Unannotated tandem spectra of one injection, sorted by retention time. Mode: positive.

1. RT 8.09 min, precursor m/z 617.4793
m/z | интенсивность
:--- | :---
195.0992 | 24
211.0934 | 4
259.1673 | 2
265.1037 | 3
333.1666 | 100
335.2184 | 46
337.2342 | 3
393.3487 | 8
411.3585 | 3
546.4378 | 2

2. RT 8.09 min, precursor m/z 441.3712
m/z | интенсивность
:--- | :---
107.0858 | 39
109.1014 | 84
121.1012 | 70
123.1168 | 52
133.1010 | 36
135.1168 | 43
137.1324 | 40
149.1325 | 33
245.2260 | 43
441.3722 | 100

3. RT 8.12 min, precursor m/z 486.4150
m/z | интенсивность
:--- | :---
109.1015 | 15
111.1169 | 8
115.0755 | 8
123.1171 | 12
125.0597 | 100
125.1324 | 2
137.1324 | 8
143.0701 | 65

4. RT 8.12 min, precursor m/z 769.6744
m/z | интенсивность
:--- | :---
197.0108 | 12
198.9905 | 7
213.0060 | 25
214.9854 | 32
229.0011 | 100
230.9799 | 7
232.9960 | 18
247.0115 | 22
248.9911 | 7
411.3615 | 8

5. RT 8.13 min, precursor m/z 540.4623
m/z | интенсивность
:--- | :---
109.0651 | 26
119.0853 | 12
121.1011 | 9
139.0752 | 11
145.1010 | 20
151.0752 | 100
163.1116 | 30
175.0757 | 12
193.0856 | 12
221.1528 | 9

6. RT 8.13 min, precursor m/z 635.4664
m/z | интенсивность
:--- | :---
211.0938 | 89
617.4528 | 100
635.4602 | 18

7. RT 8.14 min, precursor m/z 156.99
m/z | интенсивность
:--- | :---
115.9642 | 100
133.9747 | 18

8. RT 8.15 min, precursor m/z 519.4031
m/z | интенсивность
:--- | :---
235.1301 | 100
519.4018 | 40

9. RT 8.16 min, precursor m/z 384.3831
m/z | интенсивность
:--- | :---
107.0856 | 39
109.1011 | 48
111.0807 | 32
111.1170 | 100
114.0915 | 35
121.1013 | 38
125.1327 | 32
135.1166 | 65
149.1323 | 58
366.3716 | 50

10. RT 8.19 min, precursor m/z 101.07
m/z | интенсивность
:--- | :---
101.0351 | 4
101.0713 | 100
101.0793 | 27
101.1077 | 5
101.1156 | 3

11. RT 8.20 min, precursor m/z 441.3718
m/z | интенсивность
:--- | :---
107.0859 | 35
109.1013 | 74
121.1013 | 74
123.1169 | 47
133.1010 | 39
135.1168 | 48
149.1323 | 37
245.2261 | 36
271.2408 | 36
441.3729 | 100

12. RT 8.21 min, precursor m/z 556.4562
m/z | интенсивность
:--- | :---
101.0601 | 7
109.1015 | 9
125.0598 | 6
129.0548 | 6
149.0959 | 15
163.1118 | 11
167.1065 | 17
191.1064 | 22
209.1170 | 100
521.4197 | 17

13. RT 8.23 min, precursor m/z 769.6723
m/z | интенсивность
:--- | :---
197.0117 | 17
198.9908 | 8
213.0061 | 29
214.9854 | 40
229.0011 | 100
230.9806 | 7
232.9959 | 18
247.0119 | 25
267.0896 | 7
411.3615 | 10

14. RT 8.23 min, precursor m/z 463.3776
m/z | интенсивность
:--- | :---
137.0594 | 18
139.0751 | 24
165.0545 | 12
167.0699 | 12
177.0908 | 100
179.0703 | 25
399.3612 | 18
403.3578 | 19
417.3723 | 26
445.3672 | 40

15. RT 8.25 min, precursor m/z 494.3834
m/z | интенсивность
:--- | :---
105.0337 | 33
149.0596 | 9
163.0751 | 99
297.2783 | 100
309.1042 | 3
311.2937 | 10
365.1670 | 4

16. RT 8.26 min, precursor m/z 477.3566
m/z | интенсивность
:--- | :---
105.0337 | 51
109.1016 | 6
149.0599 | 7
163.0751 | 100
297.2783 | 80
311.2940 | 8

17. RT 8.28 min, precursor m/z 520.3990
m/z | интенсивность
:--- | :---
105.0337 | 34
109.1015 | 3
121.1010 | 3
135.1170 | 4
163.0751 | 100
265.2516 | 2
323.2937 | 97
520.4041 | 3

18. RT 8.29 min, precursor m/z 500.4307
m/z | интенсивность
:--- | :---
109.1014 | 15
111.1170 | 8
113.0595 | 4
115.0757 | 9
123.1168 | 9
125.0597 | 100
125.1322 | 3
137.1319 | 5
143.0701 | 65
447.3441 | 3

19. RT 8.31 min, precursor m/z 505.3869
m/z | интенсивность
:--- | :---
174.0240 | 3
199.0361 | 4
199.1687 | 51
200.1727 | 47
379.2919 | 5
505.3864 | 100

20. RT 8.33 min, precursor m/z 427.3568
m/z | интенсивность
:--- | :---
107.0858 | 8
109.1015 | 17
119.0856 | 8
121.1013 | 9
133.1008 | 8
135.1166 | 10
147.1165 | 8
149.0959 | 9
203.1274 | 17
427.3562 | 100

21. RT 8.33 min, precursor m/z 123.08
m/z | интенсивность
:--- | :---
111.9859 | 3
123.0798 | 100

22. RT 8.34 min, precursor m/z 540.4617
m/z | интенсивность
:--- | :---
101.0601 | 50
113.0599 | 44
129.0547 | 25
133.1011 | 63
147.1168 | 26
151.1113 | 17
157.1009 | 20
175.1115 | 79
193.1222 | 100
211.1325 | 44

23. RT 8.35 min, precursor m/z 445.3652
m/z | интенсивность
:--- | :---
121.1012 | 11
123.0607 | 5
161.0938 | 55
359.0281 | 8
445.3631 | 100

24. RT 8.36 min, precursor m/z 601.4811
m/z | интенсивность
:--- | :---
207.1005 | 2
214.9866 | 4
229.0004 | 12
317.1718 | 100
317.2043 | 4
319.2241 | 30
321.2382 | 2
395.3641 | 2
413.3646 | 2
601.4761 | 68

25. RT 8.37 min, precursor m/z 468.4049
m/z | интенсивность
:--- | :---
109.0651 | 21
109.1015 | 10
111.0807 | 10
111.1170 | 4
121.0648 | 76
123.1171 | 6
139.0752 | 100
217.1929 | 3
300.0332 | 3
379.8682 | 3

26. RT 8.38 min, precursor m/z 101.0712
m/z | интенсивность
:--- | :---
101.0349 | 28
101.0713 | 100
101.0792 | 13
101.1076 | 29

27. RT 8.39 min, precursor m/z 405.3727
m/z | интенсивность
:--- | :---
111.0807 | 8
139.0751 | 29
153.0907 | 18
167.1061 | 13
181.1218 | 13
195.1376 | 14
209.1529 | 11
223.1683 | 7
265.2157 | 7
405.3720 | 100

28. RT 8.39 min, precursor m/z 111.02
m/z | интенсивность
:--- | :---
102.9564 | 100
106.0150 | 25

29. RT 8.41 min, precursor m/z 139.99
m/z | интенсивность
:--- | :---
116.9720 | 100
122.0713 | 29
123.0916 | 5
139.9876 | 3

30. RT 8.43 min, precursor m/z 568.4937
m/z | интенсивность
:--- | :---
109.0651 | 34
119.0858 | 12
121.1015 | 13
135.1169 | 12
139.0750 | 11
145.1008 | 25
151.0752 | 100
163.1114 | 41
181.1226 | 11
277.2157 | 14

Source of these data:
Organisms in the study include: Homo sapiens, Felis catus
Acquired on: qExactive
Preparation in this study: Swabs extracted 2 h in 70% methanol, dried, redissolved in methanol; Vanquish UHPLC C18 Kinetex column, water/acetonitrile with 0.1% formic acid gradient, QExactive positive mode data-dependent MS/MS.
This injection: extract: 70% methanol swab extract; method: C18 reversed phase, positive mode, QExactive, data-dependent MS/MS
Data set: Fermentation Festival Samples GNPS
MassIVE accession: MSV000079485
